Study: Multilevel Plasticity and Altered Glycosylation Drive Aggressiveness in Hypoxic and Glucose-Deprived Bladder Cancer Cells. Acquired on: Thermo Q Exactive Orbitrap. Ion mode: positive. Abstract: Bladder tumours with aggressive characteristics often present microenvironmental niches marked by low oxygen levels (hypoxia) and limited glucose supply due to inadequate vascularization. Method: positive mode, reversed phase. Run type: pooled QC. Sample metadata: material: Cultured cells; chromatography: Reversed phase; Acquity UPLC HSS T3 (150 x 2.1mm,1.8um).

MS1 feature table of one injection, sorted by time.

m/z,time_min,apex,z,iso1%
124.0439,5.26,1.9e5,-,-
193.1587,5.26,1.5e5,-,-
83.0394,5.26,1.2e5,-,-
191.9776,5.26,8.3e4,-,-
164.1265,5.26,7.2e4,-,-
289.9269,5.26,7.0e4,-,-
99.0445,5.26,6.9e4,-,-
98.5386,5.26,6.2e4,-,-
136.0161,5.28,2.2e5,-,-
242.2841,5.28,1.9e5,-,-
296.9646,5.28,1.7e5,-,-
211.1692,5.28,1.5e5,-,-
258.0647,5.28,1.2e5,-,-
234.2040,5.28,9.3e4,-,-
102.0619,5.28,8.1e4,-,-
117.0913,5.28,7.2e4,-,-
154.9848,5.31,1.2e5,-,-
136.0382,5.31,1.1e5,-,-
129.1274,5.31,8.1e4,-,-
610.1831,5.31,7.7e4,-,-
197.0009,5.32,3.6e5,-,-
197.0372,5.32,1.2e5,-,-
281.0945,5.32,9.2e4,-,-
149.0296,5.32,7.0e4,-,-
181.1222,5.35,1.6e5,-,-
214.2529,5.35,1.6e5,-,-
173.0786,5.35,1.5e5,-,-
92.5229,5.35,1.5e5,-,-
136.0047,5.35,1.3e5,-,-
239.1641,5.35,1.3e5,-,-
111.5412,5.35,9.8e4,-,-
128.9714,5.35,6.4e4,-,-
269.9210,5.37,1.4e5,-,-
127.9825,5.37,9.6e4,-,-
130.0434,5.37,8.8e4,-,-
205.0172,5.37,8.3e4,-,-
103.0323,5.37,7.5e4,-,-
478.2337,5.43,3.3e5,-,-
686.8705,5.43,2.6e5,-,-
309.5927,5.43,2.3e5,-,-
678.8839,5.43,2.3e5,-,-
280.6421,5.43,1.6e5,-,-
329.8001,5.43,1.5e5,-,-
253.1387,5.43,1.5e5,-,-
247.1032,5.43,1.5e5,-,-
317.0801,5.43,1.4e5,-,-
269.1339,5.43,1.4e5,-,-
624.1531,5.43,1.3e5,-,-
272.6532,5.43,1.3e5,-,-
640.1254,5.43,1.2e5,-,-
261.1454,5.45,3.4e5,2,33
302.1036,5.45,3.3e5,2,40
446.2851,5.45,2.9e5,-,-
317.5789,5.45,2.9e5,-,-
451.2617,5.45,2.7e5,2,84
269.6050,5.45,2.3e5,-,-
452.2551,5.45,2.0e5,-,-
184.0732,5.45,1.9e5,-,-
508.2521,5.45,1.8e5,-,-
289.0794,5.45,1.8e5,-,-
550.2328,5.45,1.7e5,-,-
493.6983,5.45,1.5e5,-,-
312.0291,5.45,1.5e5,-,-
297.5637,5.45,1.3e5,-,-
241.6120,5.45,1.2e5,-,-
466.2391,5.45,1.2e5,-,-
560.2227,5.45,1.1e5,-,-
229.0682,5.45,1.1e5,-,-
348.5456,5.47,2.0e5,-,-
262.1252,5.47,1.2e5,-,-
273.6030,5.47,1.2e5,-,-
181.1587,5.47,6.4e4,-,-
272.2218,5.49,1.4e5,-,-
254.2114,5.49,1.3e5,-,-
191.9776,5.49,8.9e4,-,-
223.1692,5.51,1.0e5,-,-
115.9640,5.53,1.3e5,-,-
113.9585,5.53,1.1e5,-,-
207.1744,5.55,2.1e5,-,-
163.9906,5.55,1.0e5,-,-
102.9708,5.55,8.2e4,-,-
124.0760,5.55,8.0e4,-,-
177.0911,5.55,7.9e4,-,-
90.0090,5.57,3.7e5,-,-
79.0188,5.57,1.0e5,-,-
528.4985,5.57,9.4e4,-,-
249.9388,5.57,8.4e4,-,-
82.0198,5.57,8.4e4,-,-
196.0168,5.59,3.9e5,-,-
90.0920,5.59,1.1e5,-,-
318.8862,5.59,9.7e4,-,-
101.0796,5.59,7.5e4,-,-
214.0400,5.59,7.4e4,-,-
100.0148,5.62,1.9e5,-,-
98.5158,5.62,1.2e5,-,-
167.9820,5.62,9.1e4,-,-
166.0226,5.62,8.5e4,-,-
225.1095,5.62,8.4e4,-,-
123.0554,5.62,8.4e4,-,-
105.0339,5.62,7.2e4,-,-
